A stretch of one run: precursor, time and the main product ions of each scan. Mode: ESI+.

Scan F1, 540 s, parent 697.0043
117.0912: 87, 175.1325: 60, 184.0753: 54, 313.1992: 73, 337.1061: 100
389.2461: 57, 621.4113: 38

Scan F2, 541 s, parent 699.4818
81.0316: 2, 117.0908: 6, 184.0729: 26, 308.3011: 2, 337.1066: 5
365.1354: 2, 389.2548: 3, 506.3408: 2, 679.4642: 3, 699.4800: 100

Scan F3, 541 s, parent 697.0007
117.0907: 75, 157.1246: 40, 175.1311: 84, 186.1222: 47, 215.1426: 40
233.1730: 49, 337.1028: 100, 389.2454: 47, 505.3473: 50, 563.3779: 45

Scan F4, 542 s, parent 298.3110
85.1043: 4, 298.3112: 100

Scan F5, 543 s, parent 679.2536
337.1056: 41, 338.1090: 10, 365.1364: 100, 366.1406: 19, 367.1427: 4

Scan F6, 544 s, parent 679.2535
337.1054: 52, 338.1081: 10, 365.1371: 100, 366.1404: 24, 367.1437: 4

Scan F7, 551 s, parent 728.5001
175.1336: 5, 184.0751: 9, 389.2600: 4, 621.4125: 5, 725.4987: 36
725.8381: 42, 726.1726: 35, 726.5053: 17, 726.8395: 6, 728.5019: 100

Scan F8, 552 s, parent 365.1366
243.0982: 10, 365.1374: 100

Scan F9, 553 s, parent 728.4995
117.0907: 6, 175.1346: 3, 184.0728: 4, 337.1047: 5, 725.4993: 20
725.8359: 22, 726.1699: 22, 726.5121: 7, 726.8412: 4, 728.5003: 100

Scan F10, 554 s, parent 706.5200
87.0443: 9, 99.0815: 10, 115.0764: 10, 117.0922: 28, 137.1073: 9
175.1332: 21, 184.0741: 56, 337.1040: 12, 365.1353: 100, 366.1417: 21

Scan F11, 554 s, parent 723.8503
99.0815: 62, 117.0930: 74, 157.1058: 48, 175.1338: 71, 184.0772: 73
186.1245: 57, 389.2497: 59, 447.2947: 100, 505.3346: 60, 679.4742: 68

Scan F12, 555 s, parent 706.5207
87.0452: 15, 99.0804: 11, 108.0852: 12, 117.0917: 28, 157.1231: 18
175.1319: 14, 184.0744: 66, 337.1056: 19, 365.1379: 100, 366.1415: 20

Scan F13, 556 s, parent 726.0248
99.0795: 17, 117.0904: 18, 157.1038: 17, 184.0716: 21, 331.2070: 21
337.1042: 100, 389.2543: 31, 505.3400: 18, 621.4247: 19, 679.4591: 17

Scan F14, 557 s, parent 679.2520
337.1052: 52, 338.1084: 11, 365.1369: 100, 366.1407: 22

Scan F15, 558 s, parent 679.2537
337.1051: 49, 338.1072: 12, 365.1363: 100, 366.1406: 23

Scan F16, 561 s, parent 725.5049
117.0912: 11, 337.1039: 15, 380.2515: 8, 389.2556: 8, 409.2637: 14
438.2924: 15, 447.2931: 11, 525.3431: 8, 621.4202: 8, 725.5023: 100

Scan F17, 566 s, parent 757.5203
117.0915: 4, 157.1207: 3, 175.1354: 4, 184.0734: 18, 337.1080: 3
389.2494: 5, 447.2913: 3, 505.3365: 5, 563.3751: 3, 757.5215: 100

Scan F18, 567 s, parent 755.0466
115.0750: 54, 117.0927: 64, 157.1055: 56, 175.1352: 65, 184.0741: 82
337.1045: 56, 447.2904: 86, 505.3369: 100, 563.3689: 59, 737.5013: 52

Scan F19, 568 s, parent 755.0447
115.0753: 54, 175.1327: 88, 184.0760: 100, 233.1798: 51, 337.1024: 53
389.2541: 77, 447.2903: 48, 505.3393: 67, 563.3808: 73, 738.5115: 53

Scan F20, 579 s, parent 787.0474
117.0906: 5, 184.0733: 34, 389.2518: 3, 447.2953: 6, 563.3842: 3
605.5518: 4, 621.4182: 3, 679.4614: 3, 785.5342: 4, 787.0470: 100

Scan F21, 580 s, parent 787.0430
184.0733: 43, 337.1035: 5, 389.2485: 4, 447.2881: 4, 505.3335: 4
563.3798: 4, 605.5494: 7, 679.4589: 4, 785.5361: 8, 787.0456: 100

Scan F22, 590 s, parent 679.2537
337.1044: 49, 338.1060: 9, 365.1365: 100, 366.1400: 23

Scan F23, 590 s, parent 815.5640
117.0921: 4, 175.1324: 4, 184.0720: 4, 186.1246: 4, 337.1034: 4
389.2513: 3, 505.3359: 4, 563.3771: 4, 679.4608: 4, 815.5652: 100

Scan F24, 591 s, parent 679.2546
337.1052: 48, 338.1099: 10, 365.1365: 100, 366.1382: 26

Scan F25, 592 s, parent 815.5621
157.1039: 4, 175.1329: 4, 186.1264: 4, 389.2491: 4, 447.2919: 5
505.3352: 5, 563.3823: 5, 621.4104: 4, 679.4588: 4, 815.5627: 100

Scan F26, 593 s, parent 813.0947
117.0903: 43, 175.1353: 52, 184.0702: 86, 186.1255: 42, 337.1051: 69
389.2477: 65, 447.3011: 52, 505.3361: 61, 563.3738: 100, 621.4138: 77

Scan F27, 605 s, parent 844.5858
117.0920: 5, 175.1345: 7, 233.1739: 4, 389.2473: 4, 447.2901: 4
563.3767: 6, 621.4214: 6, 679.4644: 8, 795.5408: 4, 844.5839: 100

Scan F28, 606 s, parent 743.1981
175.1321: 69, 186.1241: 63, 380.2455: 73, 389.2450: 74, 409.2657: 65
438.2868: 92, 447.2932: 100, 467.3059: 83, 505.3342: 61, 679.4619: 71

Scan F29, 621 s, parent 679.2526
337.1049: 50, 338.1111: 8, 365.1370: 100, 366.1411: 26, 367.1399: 3

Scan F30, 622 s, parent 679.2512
337.1049: 57, 338.1083: 10, 365.1368: 100, 366.1411: 25

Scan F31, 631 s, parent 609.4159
174.0707: 9, 175.0737: 6, 203.0912: 10, 313.2040: 6, 389.2478: 9
438.2977: 6, 447.2897: 9, 525.3544: 6, 563.3804: 8, 609.4182: 100

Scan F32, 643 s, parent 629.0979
203.0923: 6, 233.1731: 6, 313.2004: 6, 389.2563: 7, 409.2666: 6
438.2846: 6, 447.2931: 12, 467.3192: 8, 621.4141: 9, 629.0958: 100

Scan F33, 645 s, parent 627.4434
174.0744: 13, 175.0697: 11, 232.1169: 15, 389.2521: 17, 409.2650: 15
447.2958: 13, 542.0070: 15, 621.4131: 18, 624.0328: 100, 625.0341: 16

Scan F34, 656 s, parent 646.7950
117.0910: 13, 186.1235: 15, 337.1054: 100, 389.2554: 15, 409.2705: 15
438.2848: 15, 447.2956: 15, 467.3089: 16, 505.3335: 18, 563.3782: 14

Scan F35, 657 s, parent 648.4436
174.0733: 7, 203.0928: 7, 337.1042: 65, 338.1087: 9, 389.2505: 7
447.2935: 12, 505.3315: 8, 563.3732: 7, 621.4183: 9, 648.4457: 100

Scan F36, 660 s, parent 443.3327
177.0278: 5, 179.0681: 7, 259.0304: 17, 315.0953: 7, 333.1075: 5
389.1693: 24, 443.3358: 100

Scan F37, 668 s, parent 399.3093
115.9641: 17, 117.9613: 4, 399.3084: 100

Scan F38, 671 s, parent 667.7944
351.2244: 8, 438.2799: 9, 447.2920: 16, 467.3156: 12, 467.8167: 7
496.3293: 12, 505.3436: 11, 563.3727: 9, 621.4230: 9, 667.7929: 100

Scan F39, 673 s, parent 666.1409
117.0909: 90, 186.1250: 65, 389.2499: 71, 409.2696: 63, 447.2886: 100
496.3343: 42, 505.3357: 52, 525.3502: 43, 563.3680: 48, 621.4177: 44

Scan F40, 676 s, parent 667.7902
117.0915: 6, 331.2096: 5, 380.2437: 6, 380.7498: 5, 438.2932: 5
447.2931: 8, 496.3354: 7, 505.3308: 9, 621.4194: 6, 667.7930: 100

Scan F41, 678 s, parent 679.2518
337.1051: 37, 338.1096: 11, 365.1363: 100, 366.1378: 12

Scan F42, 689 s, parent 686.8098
175.1314: 8, 409.2685: 16, 438.2867: 8, 447.2936: 21, 467.3128: 14
563.3684: 9, 621.4203: 11, 679.4661: 9, 680.4598: 9, 686.8036: 100

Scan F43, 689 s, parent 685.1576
117.0919: 100, 155.0804: 61, 380.2472: 55, 409.2668: 87, 438.2855: 74
447.2842: 50, 467.3167: 65, 563.3788: 86, 621.4233: 60, 679.4594: 79

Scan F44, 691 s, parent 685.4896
175.1319: 63, 389.2580: 54, 409.2718: 54, 438.2913: 100, 496.3337: 57
505.3322: 93, 554.3777: 49, 563.3748: 55, 621.4193: 50, 679.4611: 80

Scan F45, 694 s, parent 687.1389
186.1216: 7, 380.2443: 9, 389.2510: 9, 409.2689: 10, 438.2879: 10
447.2912: 12, 563.3716: 9, 621.4186: 8, 679.4564: 8, 687.1424: 100

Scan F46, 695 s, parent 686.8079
331.2106: 6, 380.2486: 9, 389.2523: 8, 438.2931: 7, 438.7890: 6
447.2920: 8, 563.3794: 6, 621.4178: 11, 679.4652: 12, 686.8038: 100

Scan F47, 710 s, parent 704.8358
175.1338: 14, 365.1378: 100, 366.1422: 26, 380.2468: 16, 438.2982: 11
447.2849: 13, 496.3345: 14, 505.3310: 16, 563.3796: 11, 621.4232: 21

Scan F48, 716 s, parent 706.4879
365.1351: 44, 366.1376: 7, 389.2481: 10, 409.2651: 9, 438.2881: 9
467.3071: 9, 467.8166: 6, 621.4294: 6, 679.4583: 9, 706.4852: 100

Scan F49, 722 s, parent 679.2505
337.0543: 4, 337.1041: 55, 338.1100: 9, 365.1363: 100, 366.1384: 24
367.1432: 5

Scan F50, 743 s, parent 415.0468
105.0336: 29, 149.0593: 100, 150.0624: 10, 150.9838: 10, 168.9939: 5
195.0092: 7, 212.9845: 10, 239.0011: 16, 265.0184: 6, 283.0274: 23

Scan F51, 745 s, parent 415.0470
105.0336: 30, 149.0596: 100, 150.0613: 8, 150.9834: 10, 168.9940: 7
195.0099: 8, 212.9843: 9, 239.0000: 17, 265.0170: 6, 283.0262: 19

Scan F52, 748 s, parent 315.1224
105.0336: 42, 106.0360: 3, 149.0596: 100, 150.0639: 10, 192.9105: 3
210.9194: 3

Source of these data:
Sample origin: Homo sapiens
Instrument: maXis
Preparation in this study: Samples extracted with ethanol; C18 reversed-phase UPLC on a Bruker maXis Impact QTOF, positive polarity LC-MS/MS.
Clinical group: healthy late preterm infant
Method: C18 RP-UPLC maXis Impact positive mode
Material: feces
